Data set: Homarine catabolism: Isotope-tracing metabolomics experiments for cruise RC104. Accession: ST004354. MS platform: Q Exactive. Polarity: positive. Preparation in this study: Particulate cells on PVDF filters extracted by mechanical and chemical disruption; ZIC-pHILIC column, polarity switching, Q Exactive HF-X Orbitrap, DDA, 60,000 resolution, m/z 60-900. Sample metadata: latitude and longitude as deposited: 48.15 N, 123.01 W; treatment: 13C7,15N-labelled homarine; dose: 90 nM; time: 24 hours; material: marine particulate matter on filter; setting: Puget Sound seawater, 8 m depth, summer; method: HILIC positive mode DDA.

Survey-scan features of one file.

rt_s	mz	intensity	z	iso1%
1450	197.9719	1.5e4	-	-
1450	148.9433	1.2e4	-	-
1450	110.0603	1.2e4	-	-
1452	145.0276	3.1e4	-	-
1452	223.9864	3.0e4	-	-
1452	117.0511	1.3e4	-	-
1452	77.0089	1.2e4	-	-
1452	199.9959	9.5e3	-	-
1452	152.1280	8.6e3	-	-
1452	141.0909	7.4e3	-	-
1452	199.1886	7.0e3	-	-
1453	236.0738	4.2e4	-	-
1453	160.0621	1.3e4	-	-
1453	214.2546	1.0e4	-	-
1453	269.9737	9.4e3	-	-
1453	101.0217	8.1e3	-	-
1455	77.0392	3.7e4	-	-
1455	267.9761	3.1e4	-	-
1455	98.9888	1.1e4	-	-
1455	198.0548	8.8e3	-	-
1456	154.9476	4.5e4	-	-
1456	239.9639	3.2e4	-	-
1456	179.9966	3.0e4	-	-
1456	214.9014	2.6e4	-	-
1456	236.9530	2.3e4	-	-
1456	127.0866	2.1e4	-	-
1456	194.9401	1.4e4	-	-
1456	345.9154	1.2e4	-	-
1456	225.9838	1.0e4	-	-
1456	158.0923	8.8e3	-	-
1456	122.6881	8.4e3	-	-
1457	302.9246	2.2e4	-	-
1457	283.9536	1.5e4	-	-
1457	289.9580	1.5e4	-	-
1457	303.9587	1.3e4	-	-
1457	69.0454	1.2e4	-	-
1457	115.0948	1.2e4	-	-
1457	233.1197	1.1e4	-	-
1457	133.0971	1.0e4	-	-
1457	238.9505	9.6e3	-	-
